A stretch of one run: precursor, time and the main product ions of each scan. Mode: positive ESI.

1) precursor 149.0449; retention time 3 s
65.039 / 13
73.047 / 53
75.027 / 38
91.058 / 100
93.037 / 53
115.970 / 32
116.966 / 18
121.029 / 39
138.986 / 14
149.045 / 59

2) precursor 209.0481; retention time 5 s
85.924 / 15
86.935 / 23
143.965 / 19
185.927 / 31
203.938 / 100
209.048 / 28

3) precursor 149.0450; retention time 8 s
65.039 / 14
73.047 / 37
75.027 / 31
91.058 / 100
93.037 / 52
115.970 / 28
116.967 / 16
121.029 / 37
121.039 / 13
149.045 / 56

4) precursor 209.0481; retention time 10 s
59.162 / 15
70.550 / 16
203.939 / 100
209.048 / 29

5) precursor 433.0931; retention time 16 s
62.982 / 3
104.993 / 13
147.003 / 4
165.014 / 3
177.015 / 2
203.053 / 13
221.019 / 2
267.045 / 25
365.105 / 100
387.087 / 4

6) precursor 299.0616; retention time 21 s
84.045 / 9
136.062 / 8
194.976 / 7
209.102 / 8
224.256 / 7
224.279 / 11
266.998 / 7
283.029 / 28
285.030 / 18
299.062 / 100

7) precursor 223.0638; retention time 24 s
56.050 / 9
73.047 / 6
88.022 / 57
91.058 / 8
120.081 / 49
134.027 / 100
207.034 / 6
209.012 / 6
218.792 / 16
223.061 / 16

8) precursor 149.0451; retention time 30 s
73.047 / 41
73.080 / 14
75.026 / 24
85.049 / 15
91.058 / 100
93.037 / 41
100.060 / 16
121.028 / 65
149.045 / 68

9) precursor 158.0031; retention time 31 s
70.066 / 3
72.081 / 7
78.998 / 7
97.008 / 38
106.992 / 24
112.076 / 4
113.060 / 4
125.003 / 100
128.070 / 3
148.019 / 3

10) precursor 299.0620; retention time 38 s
61.011 / 7
73.047 / 6
91.058 / 8
136.062 / 58
137.066 / 40
224.276 / 7
281.052 / 5
283.028 / 20
285.027 / 8
299.062 / 100

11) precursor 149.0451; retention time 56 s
65.039 / 15
73.047 / 49
75.026 / 23
91.058 / 100
93.038 / 47
115.970 / 27
121.029 / 35
121.040 / 15
138.986 / 17
149.045 / 64

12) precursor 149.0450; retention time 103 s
65.039 / 13
73.047 / 33
75.027 / 27
91.058 / 100
93.037 / 50
115.970 / 20
121.029 / 43
133.015 / 12
138.986 / 14
149.045 / 52

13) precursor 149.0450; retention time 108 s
65.039 / 13
73.048 / 46
75.027 / 31
91.058 / 100
93.037 / 43
115.970 / 37
121.029 / 41
121.065 / 15
138.986 / 17
149.045 / 57

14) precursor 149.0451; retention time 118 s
73.047 / 39
75.027 / 31
91.058 / 100
93.037 / 61
115.970 / 36
116.966 / 18
121.029 / 48
121.039 / 16
138.987 / 17
149.045 / 55

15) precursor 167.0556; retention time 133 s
84.005 / 31
107.086 / 52
121.101 / 61
126.928 / 40
139.122 / 47
142.084 / 35
167.056 / 100

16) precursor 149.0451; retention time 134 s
73.047 / 46
75.027 / 26
79.949 / 12
91.058 / 100
93.037 / 58
115.970 / 29
116.966 / 14
121.029 / 33
121.039 / 14
149.045 / 49

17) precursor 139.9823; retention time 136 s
74.097 / 5
80.946 / 22
98.956 / 8
116.966 / 100
134.977 / 2
139.982 / 49

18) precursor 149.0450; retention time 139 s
65.039 / 12
73.047 / 27
75.027 / 22
79.950 / 9
91.058 / 100
93.037 / 34
115.970 / 22
121.029 / 29
138.987 / 10
149.045 / 41

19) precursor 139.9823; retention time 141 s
74.097 / 5
79.966 / 2
80.946 / 24
98.858 / 2
98.956 / 6
116.966 / 100
139.982 / 52

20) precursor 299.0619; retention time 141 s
111.101 / 5
227.779 / 5
266.997 / 7
283.031 / 18
285.028 / 12
299.062 / 100

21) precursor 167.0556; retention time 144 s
107.086 / 40
109.066 / 25
116.966 / 27
121.101 / 36
143.976 / 29
167.056 / 100

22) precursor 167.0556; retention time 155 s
52.080 / 25
93.070 / 27
107.086 / 76
109.011 / 26
121.101 / 50
123.832 / 29
167.054 / 100

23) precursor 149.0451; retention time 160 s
65.039 / 17
73.047 / 47
75.027 / 29
91.058 / 100
93.037 / 52
93.071 / 12
115.970 / 16
121.029 / 46
121.039 / 15
149.045 / 46

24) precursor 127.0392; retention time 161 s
53.039 / 6
55.019 / 12
57.034 / 4
71.050 / 12
81.034 / 10
86.097 / 5
99.045 / 8
109.029 / 12
116.967 / 5
127.039 / 100

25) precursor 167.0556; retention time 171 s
50.019 / 34
53.021 / 44
77.083 / 35
79.055 / 34
107.086 / 71
108.905 / 32
109.065 / 44
121.101 / 85
143.976 / 34
167.056 / 100

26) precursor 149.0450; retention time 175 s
73.047 / 33
75.027 / 18
75.881 / 11
91.058 / 100
93.037 / 59
115.970 / 27
121.029 / 60
149.045 / 78

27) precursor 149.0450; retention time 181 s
73.047 / 50
75.026 / 29
91.058 / 100
93.037 / 55
115.970 / 29
116.966 / 21
121.029 / 68
145.988 / 12
149.044 / 63

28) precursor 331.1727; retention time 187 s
75.041 / 4
89.090 / 5
149.157 / 4
224.258 / 7
224.280 / 10
266.244 / 5
273.167 / 13
331.173 / 100

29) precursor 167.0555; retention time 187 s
98.032 / 40
101.878 / 49
121.101 / 82
147.004 / 46
167.055 / 100

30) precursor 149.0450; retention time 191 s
65.039 / 17
73.047 / 47
75.027 / 24
91.058 / 100
93.037 / 53
115.970 / 22
121.029 / 41
138.987 / 10
149.045 / 58

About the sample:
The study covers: Botrytis cinerea, Bacillus subtilis
Acquired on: Q Exactive HF
Run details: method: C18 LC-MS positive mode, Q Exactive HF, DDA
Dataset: Botrytis-Bacillus - Interaction
Tags: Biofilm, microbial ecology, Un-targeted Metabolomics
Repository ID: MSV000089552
